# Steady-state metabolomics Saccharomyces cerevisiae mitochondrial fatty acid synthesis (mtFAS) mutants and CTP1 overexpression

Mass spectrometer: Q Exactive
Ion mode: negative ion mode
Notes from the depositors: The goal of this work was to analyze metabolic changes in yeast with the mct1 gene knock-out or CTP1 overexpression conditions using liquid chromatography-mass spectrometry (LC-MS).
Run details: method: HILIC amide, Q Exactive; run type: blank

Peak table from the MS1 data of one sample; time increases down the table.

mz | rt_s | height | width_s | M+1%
254.116 | 216 | 2.5e6 | 3 | -
239.069 | 216 | 2.5e6 | 5 | -
226.110 | 216 | 2.5e6 | 3 | -
294.111 | 216 | 2.3e6 | 3 | -
280.131 | 216 | 2.2e6 | 3 | -
96.057 | 216 | 9.0e6 | 2 | -
188.058 | 216 | 8.7e6 | 1 | -
134.895 | 216 | 8.2e6 | 1 | -
162.079 | 216 | 7.9e6 | 1 | -
188.094 | 216 | 7.9e6 | 1 | -
182.047 | 216 | 7.7e6 | 1 | -
201.078 | 216 | 7.5e6 | 1 | -
148.063 | 216 | 7.3e6 | 1 | -
187.074 | 216 | 7.0e6 | 1 | -
135.068 | 216 | 6.7e6 | 1 | -
108.057 | 216 | 6.2e6 | 2 | -
201.090 | 216 | 6.0e6 | 1 | -
170.047 | 216 | 5.8e6 | 1 | -
243.100 | 216 | 5.6e6 | 1 | -
229.084 | 216 | 5.3e6 | 1 | -
255.100 | 216 | 5.3e6 | 1 | -
205.073 | 216 | 5.2e6 | 1 | -
135.057 | 216 | 4.8e6 | 2 | -
195.068 | 216 | 4.7e6 | 1 | -
212.058 | 216 | 4.5e6 | 5 | -
164.083 | 216 | 4.3e6 | 1 | -
176.058 | 216 | 4.2e6 | 1 | -
176.083 | 216 | 4.2e6 | 1 | -
176.047 | 216 | 4.1e6 | 1 | -
181.052 | 216 | 4.1e6 | 1 | -
166.062 | 216 | 4.1e6 | 1 | -
178.062 | 216 | 4.0e6 | 1 | -
253.084 | 216 | 3.9e6 | 1 | -
213.078 | 216 | 3.9e6 | 1 | -
189.042 | 216 | 3.9e6 | 1 | -
257.116 | 216 | 3.9e6 | 3 | -
165.078 | 216 | 3.7e6 | 6 | -
214.110 | 216 | 3.7e6 | 3 | -
279.111 | 216 | 3.6e6 | 2 | -
218.068 | 216 | 3.6e6 | 3 | -
132.061 | 216 | 3.6e6 | 5 | -
249.089 | 216 | 3.5e6 | 1 | -
186.042 | 216 | 3.3e6 | 1 | -
230.068 | 216 | 3.3e6 | 1 | -
276.100 | 216 | 3.2e6 | 3 | -
136.892 | 216 | 3.1e6 | 2 | -
268.095 | 216 | 3.1e6 | 1 | -
215.069 | 216 | 3.1e6 | 6 | -
149.083 | 216 | 3.1e6 | 2 | -
216.053 | 216 | 3.1e6 | 2 | -
215.105 | 216 | 3.1e6 | 6 | -
217.073 | 216 | 3.1e6 | 1 | -
293.127 | 216 | 3.0e6 | 3 | -
190.062 | 216 | 3.0e6 | 1 | -
241.121 | 216 | 2.9e6 | 2 | -
269.116 | 216 | 2.9e6 | 3 | -
270.111 | 216 | 2.9e6 | 2 | -
250.085 | 216 | 2.8e6 | 5 | -
232.084 | 216 | 2.8e6 | 3 | -
187.099 | 216 | 2.7e6 | 3 | -
280.095 | 216 | 2.7e6 | 2 | -
173.058 | 216 | 2.7e6 | 2 | -
219.089 | 216 | 2.5e6 | 6 | -
110.025 | 216 | 2.4e6 | 1 | -
238.074 | 216 | 2.4e6 | 1 | -
217.084 | 216 | 2.4e6 | 2 | -
226.085 | 216 | 2.4e6 | 5 | -
188.047 | 216 | 2.3e6 | 3 | -
245.116 | 216 | 2.3e6 | 2 | -
179.094 | 216 | 2.3e6 | 3 | -
215.058 | 216 | 2.2e6 | 6 | -
235.074 | 216 | 2.2e6 | 5 | -
151.026 | 216 | 2.2e6 | 2 | -
201.042 | 216 | 2.2e6 | 2 | -
202.110 | 216 | 2.2e6 | 6 | -
263.105 | 216 | 2.2e6 | 2 | -
120.061 | 216 | 2.2e6 | 6 | -
296.126 | 216 | 2.1e6 | 2 | -
271.095 | 216 | 2.1e6 | 2 | -
121.028 | 217 | 3.7e6 | 4 | -
108.040 | 217 | 3.3e6 | 3 | -
158.055 | 217 | 2.8e6 | 3 | -
135.945 | 218 | 2.1e6 | 2 | -
110.036 | 219 | 9.4e6 | 2 | -
123.057 | 219 | 9.1e6 | 2 | -
95.025 | 219 | 8.2e6 | 2 | -
82.030 | 219 | 7.8e6 | 1 | -
121.041 | 219 | 7.4e6 | 4 | -
160.052 | 219 | 7.3e6 | 3 | -
143.037 | 219 | 6.7e6 | 4 | -
162.079 | 219 | 6.4e6 | 4 | -
148.063 | 219 | 6.1e6 | 3 | -
111.020 | 219 | 5.8e6 | 2 | -
108.057 | 219 | 5.6e6 | 2 | -
164.047 | 219 | 5.5e6 | 4 | -
81.046 | 219 | 5.2e6 | 2 | -
138.068 | 219 | 5.2e6 | 2 | -
119.062 | 219 | 5.1e6 | 4 | -
134.073 | 219 | 4.8e6 | 4 | -
118.005 | 219 | 4.4e6 | 2 | -
160.063 | 219 | 4.3e6 | 4 | -
106.038 | 219 | 4.3e6 | 2 | -
125.036 | 219 | 4.2e6 | 1 | -
204.089 | 219 | 4.2e6 | 4 | -
152.047 | 219 | 3.2e6 | 10 | -
94.041 | 219 | 3.2e6 | 2 | -
179.058 | 219 | 3.2e6 | 6 | -
119.037 | 219 | 3.1e6 | 4 | -
151.063 | 219 | 3.0e6 | 4 | -
97.041 | 219 | 2.9e6 | 6 | -
174.042 | 219 | 2.8e6 | 4 | -
149.036 | 219 | 2.6e6 | 3 | -
110.025 | 219 | 2.2e6 | 2 | -
174.031 | 219 | 2.2e6 | 6 | -
98.025 | 219 | 2.2e6 | 3 | -
139.052 | 219 | 2.1e6 | 4 | -
136.892 | 219 | 8.4e6 | 4 | -
153.992 | 219 | 3.3e6 | 1 | -
131.041 | 219 | 3.0e6 | 2 | -
227.069 | 220 | 2.5e6 | 4 | -
138.031 | 220 | 4.2e6 | 3 | -
136.015 | 220 | 3.6e6 | 1 | -
124.016 | 220 | 3.4e6 | 3 | -
177.042 | 220 | 3.3e6 | 3 | -
165.042 | 220 | 3.0e6 | 4 | -
96.009 | 220 | 2.6e6 | 2 | -
123.032 | 220 | 2.5e6 | 1 | -
140.047 | 220 | 2.4e6 | 4 | -
126.031 | 220 | 2.4e6 | 1 | -
175.026 | 220 | 2.4e6 | 3 | -
163.026 | 220 | 2.3e6 | 3 | -
162.042 | 220 | 2.1e6 | 1 | -
94.005 | 220 | 5.2e6 | 1 | -
93.021 | 220 | 3.1e6 | 1 | -
151.026 | 220 | 2.9e6 | 3 | -
112.016 | 220 | 2.8e6 | 1 | -
137.011 | 220 | 2.5e6 | 2 | -
113.000 | 220 | 2.3e6 | 2 | -
82.030 | 221 | 5.8e6 | 1 | -
82.030 | 222 | 5.3e6 | 2 | -
189.078 | 223 | 6.7e6 | 4 | -
82.041 | 223 | 6.6e6 | 2 | -
228.089 | 223 | 4.3e6 | 4 | -
201.090 | 223 | 3.7e6 | 4 | -
81.046 | 223 | 3.6e6 | 3 | -
253.084 | 223 | 2.8e6 | 4 | -
203.058 | 223 | 2.7e6 | 4 | -
133.060 | 223 | 2.6e6 | 4 | -
200.094 | 223 | 8.9e6 | 4 | -
210.079 | 223 | 6.9e6 | 4 | 15
212.094 | 223 | 6.4e6 | 4 | -
156.057 | 223 | 6.4e6 | 6 | -
188.094 | 223 | 5.5e6 | 4 | -
227.105 | 223 | 5.4e6 | 4 | -
239.105 | 223 | 5.3e6 | 4 | -
201.078 | 223 | 4.1e6 | 6 | -
243.100 | 223 | 4.0e6 | 4 | -
266.116 | 223 | 3.9e6 | 4 | -
224.094 | 223 | 3.8e6 | 4 | -
278.116 | 223 | 2.9e6 | 4 | -
264.100 | 223 | 2.9e6 | 6 | -
250.085 | 223 | 2.2e6 | 4 | -
257.116 | 223 | 2.2e6 | 4 | -
130.046 | 223 | 2.1e6 | 5 | -
237.089 | 223 | 7.5e6 | 4 | -
252.100 | 223 | 6.3e6 | 4 | 16
223.074 | 223 | 4.5e6 | 4 | -
251.105 | 223 | 3.6e6 | 4 | -
255.100 | 223 | 3.6e6 | 4 | -
226.074 | 223 | 3.6e6 | 4 | -
241.084 | 223 | 3.4e6 | 4 | -
240.089 | 223 | 2.7e6 | 4 | -
279.111 | 223 | 2.4e6 | 4 | -
305.127 | 223 | 2.3e6 | 2 | -
294.111 | 224 | 2.7e6 | 2 | -
253.121 | 224 | 2.3e6 | 4 | -
82.041 | 224 | 6.1e6 | 3 | -
214.110 | 224 | 2.8e6 | 4 | -
176.094 | 224 | 2.7e6 | 2 | -
215.105 | 224 | 2.5e6 | 4 | -
82.030 | 225 | 5.9e6 | 1 | -
153.992 | 225 | 4.5e6 | 1 | -
93.021 | 225 | 3.7e6 | 2 | -
151.026 | 225 | 3.1e6 | 1 | -
180.042 | 225 | 2.1e6 | 3 | -
280.131 | 225 | 2.4e6 | 4 | -
241.121 | 225 | 2.2e6 | 4 | -
213.078 | 226 | 2.2e6 | 6 | -
82.030 | 226 | 5.3e6 | 1 | -
81.046 | 226 | 3.4e6 | 1 | -
131.041 | 226 | 2.7e6 | 6 | -
106.046 | 227 | 2.8e6 | 2 | -
82.030 | 227 | 5.7e6 | 1 | -
82.030 | 230 | 7.0e6 | 3 | -
82.041 | 231 | 8.5e6 | 1 | -
106.038 | 231 | 7.3e6 | 5 | -
106.038 | 231 | 4.4e6 | 2 | -
94.005 | 231 | 3.7e6 | 2 | -
203.058 | 231 | 5.0e6 | 1 | -
253.084 | 231 | 4.6e6 | 1 | -
